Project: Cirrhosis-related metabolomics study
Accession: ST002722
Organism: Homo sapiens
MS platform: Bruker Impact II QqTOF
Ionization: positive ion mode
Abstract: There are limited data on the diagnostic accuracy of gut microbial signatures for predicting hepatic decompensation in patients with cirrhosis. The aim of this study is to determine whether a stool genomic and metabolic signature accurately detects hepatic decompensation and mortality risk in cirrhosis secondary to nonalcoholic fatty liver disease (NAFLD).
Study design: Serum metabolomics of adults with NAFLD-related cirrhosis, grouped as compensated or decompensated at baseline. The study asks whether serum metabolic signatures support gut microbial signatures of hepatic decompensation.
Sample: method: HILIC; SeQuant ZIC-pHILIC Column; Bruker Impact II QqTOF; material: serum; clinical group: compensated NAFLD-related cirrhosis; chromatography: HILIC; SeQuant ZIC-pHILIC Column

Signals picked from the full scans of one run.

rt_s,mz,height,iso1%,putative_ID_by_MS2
436,247.144,1.5e4,18,C14H19N2O2+
436,188.070,4.0e3,15,
439,153.040,9.9e3,-,
448,428.277,4.3e3,-,
448,452.277,3.0e3,38,
456,142.086,3.5e3,-,
462,130.050,5.2e5,6,C5H8NO3+
462,84.044,2.8e4,6,
462,259.092,2.5e4,14,C10H15N2O6+
462,152.031,1.3e4,10,
462,158.117,8.1e3,10,
462,540.293,4.8e3,25,
462,178.086,4.1e3,-,
468,147.076,4.6e3,-,
468,129.066,3.6e3,-,
470,132.102,4.2e3,-,
470,114.055,3.2e3,-,
476,328.139,3.5e3,22,C15H22NO7+
479,144.102,1.9e5,8,
482,130.086,4.1e3,-,
482,597.315,3.7e3,39,
484,187.071,8.9e4,11,C7H11N2O4+
484,373.135,1.8e4,27,C14H21N4O8+
487,76.039,4.4e3,-,
487,261.180,3.9e3,-,C12H25N2O4+
490,118.086,1.2e6,6,
490,235.165,1.1e5,13,C10H23N2O4+
490,204.087,2.9e3,-,
490,169.061,2.4e3,-,
497,245.076,5.4e3,-,
497,209.055,3.0e3,-,
500,130.086,5.0e4,7,C6H12NO2+
502,258.108,9.9e3,15,
502,84.080,4.0e3,-,
506,138.055,5.6e3,-,
513,295.128,4.2e3,29,
514,261.144,6.2e3,-,
515,130.049,8.4e3,-,
515,144.102,3.1e3,-,
515,187.071,3.0e3,-,
523,134.027,1.5e4,-,C4H8NO2S+
523,153.075,3.0e3,-,
523,88.021,2.9e3,-,
525,104.071,2.6e4,8,
525,146.081,3.8e3,-,
527,156.076,1.4e4,10,
529,168.069,3.5e3,-,
532,576.330,3.4e3,39,
535,166.086,1.3e6,9,C9H11NO2 [M+H]+
535,120.081,6.4e5,9,C8H10N+
535,149.059,2.7e4,11,
535,162.112,2.1e4,8,
535,103.054,1.6e4,9,
535,131.049,1.3e4,10,
535,331.165,5.7e3,-,C18H23N2O4+
535,107.049,5.5e3,13,
538,229.155,8.0e3,14,
538,148.076,2.4e3,-,
541,212.095,6.9e4,9,C7H18NO4S+
541,327.158,1.4e4,15,
541,526.315,4.0e3,33,
544,116.070,1.8e6,8,C5H10NO2+
544,70.065,1.2e5,5,
544,231.134,1.5e4,14,C10H19N2O4+
544,138.052,6.9e3,-,
550,148.097,1.9e4,-,C6H14NO3+
550,74.023,4.6e3,-,
553,484.184,2.9e3,-,
556,86.096,6.2e5,6,
556,150.058,2.5e5,7,
556,130.086,7.8e4,7,
556,133.031,5.7e4,6,
556,104.053,4.2e4,5,
556,132.115,3.2e4,-,
556,312.165,1.4e4,14,
556,119.016,1.2e4,-,
556,102.055,5.3e3,-,
556,136.042,3.6e3,-,
556,518.171,3.6e3,-,
556,542.346,3.4e3,-,
556,84.081,2.5e3,-,
559,132.102,1.4e6,7,C6H14NO2+
559,189.123,1.9e4,-,
559,500.215,5.2e3,-,
562,209.092,2.0e4,12,C10H12N2O3 [M+H]+
562,703.574,8.2e3,54,
562,192.065,7.4e3,14,
562,758.569,6.1e3,50,C42H80NO8P [M+H]+
562,133.060,2.8e3,-,
562,786.599,2.6e3,55,
562,247.128,2.5e3,-,
565,223.093,2.7e4,-,
565,175.107,2.0e4,-,
565,760.582,3.4e3,-,
568,118.086,1.1e6,6,
568,72.081,4.1e5,-,
568,298.149,1.4e4,-,
568,182.048,5.7e3,-,
568,134.081,4.2e3,-,
568,146.080,3.1e3,-,
